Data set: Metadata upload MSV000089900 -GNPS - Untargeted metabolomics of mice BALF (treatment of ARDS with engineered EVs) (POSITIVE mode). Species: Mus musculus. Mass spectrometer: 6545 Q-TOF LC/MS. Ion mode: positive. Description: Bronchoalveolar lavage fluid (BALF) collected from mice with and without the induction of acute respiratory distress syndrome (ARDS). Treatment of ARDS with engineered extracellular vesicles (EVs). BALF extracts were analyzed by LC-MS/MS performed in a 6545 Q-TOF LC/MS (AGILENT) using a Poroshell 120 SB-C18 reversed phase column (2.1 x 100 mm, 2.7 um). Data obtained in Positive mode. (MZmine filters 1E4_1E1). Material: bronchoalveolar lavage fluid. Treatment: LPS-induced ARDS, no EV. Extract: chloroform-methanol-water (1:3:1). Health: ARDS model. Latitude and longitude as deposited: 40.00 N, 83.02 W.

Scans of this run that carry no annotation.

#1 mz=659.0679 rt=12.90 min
659.065 : 100.0
653.049 : 2.2
651.438 : 2.7
638.389 : 2.7
634.278 : 5.1
623.569 : 2.3
396.933 : 2.4
252.163 : 2.6
243.151 : 3.5
210.116 : 4.2
199.125 : 2.7
190.118 : 3.6
133.086 : 8.6
89.060 : 3.2

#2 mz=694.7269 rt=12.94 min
694.724 : 100.0
693.119 : 3.0
692.857 : 3.1
680.370 : 2.7
679.464 : 2.5
674.731 : 3.0
673.375 : 4.9
646.697 : 2.3
628.015 : 3.1
542.655 : 2.2
510.235 : 2.1
386.428 : 3.1
199.130 : 2.4
177.111 : 2.2

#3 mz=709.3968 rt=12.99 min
709.396 : 100.0
707.061 : 3.9
705.958 : 4.0
703.716 : 3.9
703.135 : 4.0
695.030 : 1.7
691.169 : 3.3
689.418 : 1.9
688.032 : 2.1
687.713 : 4.4
666.849 : 2.8
276.153 : 1.8
232.131 : 2.1
89.060 : 5.8

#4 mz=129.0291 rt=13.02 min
129.031 : 100.0
124.946 : 3.4
114.962 : 5.6
109.024 : 5.3
100.934 : 8.0
97.003 : 14.2
85.024 : 2.8
84.961 : 9.1
83.008 : 1.6
77.109 : 1.3
77.042 : 3.2
62.887 : 0.8

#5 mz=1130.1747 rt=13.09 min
1130.174 : 100.0
1128.620 : 1.5
1128.310 : 1.0
1123.971 : 1.5
1122.658 : 1.5
1097.656 : 1.6
955.550 : 1.5
910.136 : 1.0
907.893 : 1.5
897.754 : 1.1

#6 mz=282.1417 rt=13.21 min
282.139 : 100.0
264.124 : 18.5
250.179 : 63.9
248.886 : 1.2
248.849 : 1.7
238.149 : 1.2
237.195 : 1.3
237.162 : 7.5
236.098 : 2.2
211.146 : 3.8
200.910 : 1.7
190.944 : 8.7
188.071 : 4.0
91.055 : 1.8

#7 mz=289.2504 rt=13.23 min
227.166 : 66.1
226.180 : 68.8
213.078 : 41.1
208.167 : 96.5
182.969 : 39.5
180.174 : 31.6
176.040 : 30.0
173.133 : 26.1
166.996 : 56.6
163.025 : 28.6
143.085 : 55.7
107.089 : 100.0
90.976 : 77.4
81.071 : 41.7

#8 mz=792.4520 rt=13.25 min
792.450 : 100.0
775.175 : 3.0
772.801 : 1.9
768.416 : 0.8
767.917 : 1.3
715.545 : 0.8
707.178 : 1.7
658.070 : 3.2
657.584 : 1.0
634.589 : 3.1
437.247 : 1.2
395.141 : 1.3
387.244 : 1.3
117.062 : 0.7

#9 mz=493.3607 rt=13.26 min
475.411 : 3.7
463.247 : 4.1
444.714 : 3.3
267.170 : 3.3
266.172 : 100.0
250.179 : 79.2
188.103 : 5.9
177.115 : 9.4
155.085 : 4.7
144.075 : 9.0
133.086 : 3.5
89.058 : 25.6
80.052 : 4.8
73.029 : 3.4

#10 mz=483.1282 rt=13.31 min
483.128 : 100.0
419.894 : 6.1
328.653 : 7.2
310.882 : 6.4
267.118 : 3.6
264.857 : 3.0
260.993 : 10.9
221.138 : 9.4
214.260 : 5.9
210.110 : 16.5
177.112 : 2.2
175.099 : 12.5
89.061 : 23.6
73.066 : 8.2

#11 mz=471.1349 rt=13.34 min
471.133 : 42.1
425.130 : 100.0
412.478 : 6.6
351.077 : 26.5
263.059 : 8.9
247.010 : 8.7
245.049 : 28.4
219.032 : 27.2
215.039 : 7.4
185.013 : 63.9
155.003 : 5.9
124.990 : 41.8
86.098 : 7.2
79.052 : 8.3

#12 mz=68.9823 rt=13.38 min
69.064 : 4.2
69.033 : 100.0
